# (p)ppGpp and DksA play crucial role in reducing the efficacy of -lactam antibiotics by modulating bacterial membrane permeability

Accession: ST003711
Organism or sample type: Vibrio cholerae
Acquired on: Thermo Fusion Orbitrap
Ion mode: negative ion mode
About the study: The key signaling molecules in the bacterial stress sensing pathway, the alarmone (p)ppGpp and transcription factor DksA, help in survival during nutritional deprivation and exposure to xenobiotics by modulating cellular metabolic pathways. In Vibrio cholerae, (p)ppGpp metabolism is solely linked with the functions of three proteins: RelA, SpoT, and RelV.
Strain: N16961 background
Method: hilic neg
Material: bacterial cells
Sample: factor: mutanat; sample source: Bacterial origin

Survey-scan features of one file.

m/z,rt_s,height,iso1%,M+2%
261.0926,156,7.4e3,-,-
221.9707,156,7.1e3,-,-
213.1497,156,6.1e3,-,-
135.8946,157,5.5e4,-,-
717.4719,157,5.3e4,-,-
190.0179,157,4.6e4,-,-
746.5068,157,4.0e4,-,-
302.8992,157,3.8e4,-,-
166.8347,157,3.4e4,21,35
306.0580,157,3.4e4,-,-
231.0446,157,3.3e4,-,-
186.8285,157,2.8e4,-,-
168.8575,157,2.5e4,-,-
123.0215,157,2.4e4,-,-
132.9001,157,2.2e4,-,-
336.1698,157,2.1e4,-,-
186.0771,157,1.8e4,-,-
286.9254,157,1.7e4,-,-
288.9224,157,1.7e4,-,-
454.1106,157,1.7e4,-,-
213.1245,157,1.7e4,-,-
306.8935,157,1.7e4,-,-
281.0879,157,1.3e4,-,-
286.8912,157,1.0e4,-,-
250.9486,157,9.8e3,-,-
99.0450,157,8.8e3,-,-
267.0724,157,8.8e3,-,-
325.9753,157,7.7e3,-,-
284.8937,159,5.0e4,-,-
304.8964,159,4.3e4,-,-
266.9226,159,3.7e4,-,-
127.0399,159,3.5e4,-,-
188.0564,159,3.4e4,-,-
300.1930,159,3.2e4,-,-
268.9197,159,2.6e4,-,-
166.8605,159,2.4e4,-,-
238.0722,159,2.1e4,-,-
184.0615,159,2.0e4,-,-
158.8466,159,1.5e4,-,-
203.0561,159,1.0e4,-,-
152.8836,159,8.8e3,-,-
170.8546,159,8.6e3,-,-
112.0515,159,8.3e3,-,-
156.0301,159,8.2e3,-,-
192.9586,159,6.9e3,-,-
318.8732,161,4.9e4,-,-
336.6916,161,4.0e4,-,-
212.9685,161,3.0e4,-,-
208.9638,161,2.0e4,-,-
262.7590,161,2.0e4,-,-
150.8865,161,6.9e3,-,-
263.8693,161,6.6e3,-,-
187.0014,163,3.8e4,-,-
125.0009,163,3.4e4,-,-
187.0419,163,2.7e4,-,-
147.0298,163,2.2e4,-,-
232.1191,163,2.0e4,-,-
160.0614,163,1.4e4,-,-
171.0276,163,1.4e4,-,-
398.0277,163,1.4e4,-,-
487.6642,163,1.0e4,-,-
507.9368,163,1.0e4,-,-
201.0882,163,9.6e3,-,-
303.0835,163,9.2e3,-,-
639.5238,163,9.0e3,-,-
339.7989,163,6.3e3,-,-
415.7288,163,5.6e3,-,-
488.5516,163,5.3e3,-,-
243.9682,164,4.0e4,-,-
217.0120,164,3.5e4,-,-
155.0461,164,3.1e4,-,-
240.7932,164,2.8e4,-,-
146.9829,164,2.6e4,-,-
164.9538,164,2.3e4,-,-
434.0044,164,2.3e4,-,-
172.9857,164,2.2e4,-,-
436.0016,164,1.6e4,-,-
213.8893,164,1.1e4,-,-
454.1016,164,9.7e3,-,-
112.0153,164,7.6e3,-,-
303.0635,164,7.3e3,-,-
536.5238,164,6.4e3,-,-
456.0988,164,6.2e3,-,-
210.9610,164,5.4e3,-,-
266.0897,166,2.1e4,-,-
387.0909,166,2.1e4,-,-
329.0853,166,1.4e4,-,-
164.0577,166,1.3e4,-,-
99.9256,166,1.3e4,-,-
509.9342,166,1.2e4,-,-
201.0255,166,1.1e4,-,-
172.0614,166,1.0e4,-,-
199.1340,166,9.6e3,-,-
261.8926,166,8.0e3,-,-
326.1108,168,5.5e4,13,-
312.0952,168,2.1e4,-,-
554.4948,168,2.0e4,-,-
361.0559,168,1.6e4,-,-
290.1611,168,1.4e4,-,-
187.0193,168,1.2e4,-,-
619.5554,168,5.4e3,-,-
163.0763,168,5.1e3,-,-
545.6231,168,4.9e3,-,-
231.0446,170,4.8e4,-,-
482.5594,170,4.7e4,-,-
162.0420,170,4.5e4,-,-
318.7202,170,4.4e4,-,-
480.5622,170,4.1e4,-,-
693.4720,170,3.2e4,-,-
312.1722,170,2.7e4,-,-
404.6324,170,2.4e4,-,-
244.7874,170,2.2e4,-,-
330.2036,170,2.2e4,-,-
185.0568,170,2.1e4,-,-
281.0548,170,1.9e4,-,-
630.4249,170,1.8e4,-,-
478.5650,170,1.8e4,-,-
117.9285,170,1.7e4,-,-
691.4560,170,1.6e4,-,-
251.0787,170,1.6e4,-,-
300.7490,170,1.6e4,-,-
486.5540,170,1.6e4,-,-
560.4867,170,1.5e4,-,-
118.9181,170,1.4e4,-,-
412.6216,170,1.3e4,-,-
388.6583,170,1.2e4,-,-
194.9059,170,1.2e4,-,-
489.6614,170,1.2e4,-,-
366.1804,170,8.7e3,-,-
470.5801,170,8.5e3,-,-
374.6816,170,8.5e3,-,-
114.9339,170,8.5e3,-,-
491.6587,170,7.5e3,-,-
225.0981,170,7.4e3,-,-
713.4567,170,7.4e3,-,-
413.7315,170,7.2e3,-,-
125.0355,170,6.3e3,-,-
452.6087,170,5.5e3,-,-
123.0562,170,4.5e3,-,-
271.1665,171,5.6e4,-,-
408.6269,171,4.9e4,-,-
242.7903,171,4.4e4,-,-
200.0564,171,4.1e4,-,-
132.0123,171,4.0e4,-,-
314.7260,171,3.6e4,-,-
410.6242,171,3.2e4,-,-
484.5567,171,3.1e4,-,-
390.6556,171,3.0e4,-,-
215.1402,171,3.0e4,-,-
464.5880,171,2.9e4,-,-
466.5853,171,2.8e4,-,-
392.6528,171,2.8e4,-,-
185.0222,171,2.7e4,-,-
558.4894,171,2.5e4,-,-
556.4921,171,2.5e4,-,-
540.5180,171,2.4e4,-,-
155.9110,171,2.1e4,-,-
166.8360,171,1.9e4,-,-
199.0491,171,1.8e4,-,-
394.6500,171,1.7e4,-,-
135.9709,171,1.7e4,-,-
115.9205,171,1.7e4,-,-
128.9990,171,1.4e4,-,-
338.6889,171,1.4e4,-,-
157.9081,171,1.3e4,-,-
302.7462,171,1.2e4,-,-
637.5270,171,1.0e4,-,-
448.6144,171,9.3e3,-,-
450.6116,171,9.2e3,-,-
695.4852,171,9.1e3,-,-
130.9961,171,9.0e3,-,-
298.7519,171,8.9e3,-,-
623.5500,171,8.4e3,-,-
265.8663,171,8.1e3,-,-
526.5412,171,8.0e3,-,-
563.5941,171,7.9e3,-,-
715.4539,171,7.7e3,-,-
307.1432,171,7.7e3,-,-
376.6789,171,7.2e3,-,-
226.8164,171,7.1e3,-,-
285.1822,171,6.8e3,-,-
635.5294,171,6.7e3,-,-
500.6593,171,6.5e3,-,-
205.9450,171,6.0e3,-,-
562.4842,171,5.3e3,-,-
151.0260,173,4.5e4,-,-
171.1390,173,3.1e4,-,-
207.0623,173,2.9e4,-,-
259.8164,173,2.9e4,-,-
171.9468,173,2.6e4,-,-
320.7174,173,2.1e4,-,-
468.5826,173,1.9e4,-,-
286.1774,173,1.9e4,-,-
265.1196,173,1.8e4,-,-
165.0767,173,1.5e4,-,-
182.9300,173,1.3e4,-,-
612.4535,173,1.1e4,-,-
628.4275,173,1.1e4,-,-
524.5443,173,9.6e3,-,-
697.4826,173,8.9e3,-,-
